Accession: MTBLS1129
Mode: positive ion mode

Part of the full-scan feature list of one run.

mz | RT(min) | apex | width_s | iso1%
239.966 | 10.70 | 1.2e4 | 8 | -
148.976 | 10.70 | 5.2e3 | 17 | -
123.040 | 10.70 | 1.3e4 | 17 | -
237.907 | 10.70 | 5.2e3 | 9 | -
257.975 | 10.70 | 4.3e3 | 8 | -
260.925 | 10.71 | 2.0e4 | 10 | -
297.875 | 10.71 | 6.1e3 | 12 | -
244.946 | 10.71 | 5.1e3 | 10 | -
167.012 | 10.71 | 1.7e4 | 18 | -
303.887 | 10.71 | 4.5e3 | 3 | -
208.943 | 10.73 | 1.5e4 | 15 | -
272.933 | 10.73 | 6.2e3 | 8 | -
236.939 | 10.73 | 6.1e3 | 26 | -
372.868 | 10.73 | 3.4e3 | 11 | -
131.971 | 10.74 | 6.0e3 | 43 | -
171.992 | 10.74 | 2.1e4 | 21 | -
261.895 | 10.80 | 3.7e3 | 2 | -
302.925 | 10.81 | 4.0e3 | 28 | -
169.046 | 10.82 | 3.4e3 | 63 | -
272.933 | 10.83 | 3.9e3 | 4 | -
142.974 | 10.86 | 7.8e3 | 12 | -
155.993 | 10.87 | 4.5e3 | 11 | -
259.895 | 10.89 | 1.0e4 | 13 | -
318.898 | 10.89 | 4.9e3 | 24 | -
152.994 | 10.90 | 4.0e3 | 38 | -
182.985 | 10.91 | 3.3e4 | 32 | -
334.870 | 10.91 | 4.1e3 | 21 | -
234.949 | 10.91 | 3.8e3 | 4 | -
155.990 | 10.92 | 5.2e3 | 9 | -
218.974 | 10.92 | 5.5e3 | 12 | -
336.909 | 10.96 | 4.8e3 | 31 | -
234.946 | 10.97 | 3.5e3 | 10 | -
218.974 | 10.98 | 5.3e3 | 7 | -
298.045 | 11.00 | 5.9e4 | 2 | -
194.154 | 11.00 | 8.3e3 | 28 | -
140.998 | 11.00 | 7.8e3 | 49 | -
100.113 | 11.00 | 7.4e3 | 2 | -
88.024 | 11.00 | 6.9e3 | 1 | -
77.039 | 11.00 | 6.6e3 | 2 | -
368.848 | 11.00 | 5.1e3 | 2 | -
200.995 | 11.01 | 2.1e4 | 28 | -
307.904 | 11.01 | 3.6e3 | 49 | -
259.895 | 11.03 | 6.7e3 | 3 | -
305.900 | 11.03 | 6.2e3 | 35 | -
258.887 | 11.03 | 4.9e3 | 6 | -
279.910 | 11.04 | 3.5e3 | 2 | -
142.962 | 11.05 | 6.4e3 | 3 | -
155.989 | 11.07 | 4.4e3 | 3 | -
195.962 | 11.08 | 4.7e3 | 3 | -
195.957 | 11.11 | 5.1e3 | 21 | -
111.969 | 11.12 | 5.0e3 | 4 | -
155.979 | 11.14 | 3.8e3 | 2 | -
254.997 | 11.16 | 4.0e3 | 8 | -
195.956 | 11.19 | 5.0e3 | 2 | -
259.892 | 11.19 | 3.6e3 | 4 | -
236.939 | 11.20 | 4.7e3 | 12 | -
177.951 | 11.21 | 5.3e3 | 45 | -
195.960 | 11.23 | 5.4e3 | 5 | -
260.922 | 11.25 | 3.7e3 | 2 | -
111.968 | 11.27 | 3.5e3 | 14 | -
260.925 | 11.29 | 3.7e3 | 4 | -
195.957 | 11.30 | 5.2e3 | 7 | -
354.920 | 11.30 | 3.7e3 | 43 | -
236.936 | 11.32 | 3.8e3 | 1 | -
254.997 | 11.39 | 4.4e3 | 8 | -
219.005 | 11.40 | 5.8e3 | 25 | -
273.951 | 11.41 | 2.1e4 | 42 | -
278.935 | 11.42 | 3.5e3 | 70 | -
177.947 | 11.43 | 4.2e3 | 3 | -
260.925 | 11.43 | 3.5e3 | 17 | -
254.997 | 11.46 | 4.2e3 | 4 | -
260.922 | 11.49 | 3.6e3 | 3 | -
88.953 | 11.50 | 1.7e4 | 1 | -
198.941 | 11.50 | 1.1e4 | 2 | -
194.156 | 11.50 | 9.8e3 | 2 | -
77.038 | 11.50 | 9.4e3 | 2 | -
448.839 | 11.50 | 8.8e3 | 3 | -
231.909 | 11.50 | 8.0e3 | 1 | -
188.918 | 11.50 | 7.8e3 | 2 | -
100.113 | 11.50 | 6.6e3 | 2 | -
280.097 | 11.50 | 5.7e3 | 2 | -
368.848 | 11.50 | 4.8e3 | 2 | -
187.928 | 11.50 | 3.5e3 | 1 | -
158.026 | 11.51 | 1.9e4 | 72 | -
177.951 | 11.54 | 4.4e3 | 3 | -
271.913 | 11.57 | 7.6e3 | 2 | -
195.960 | 11.57 | 5.1e3 | 4 | -
254.997 | 11.58 | 3.8e3 | 5 | -
257.975 | 11.60 | 7.6e3 | 25 | -
195.958 | 11.62 | 4.4e3 | 4 | -
257.979 | 11.63 | 7.6e3 | 3 | -
195.956 | 11.68 | 4.3e3 | 1 | -
194.151 | 11.70 | 3.7e3 | 6 | -
271.913 | 11.73 | 6.1e3 | 6 | -
195.957 | 11.79 | 4.4e3 | 12 | -
273.955 | 11.85 | 2.2e4 | 12 | -
271.920 | 11.87 | 5.4e3 | 2 | -
254.997 | 11.88 | 4.5e3 | 17 | -
128.019 | 11.89 | 2.4e4 | 30 | -
195.961 | 11.92 | 4.1e3 | 3 | -
257.975 | 11.93 | 9.1e3 | 19 | -
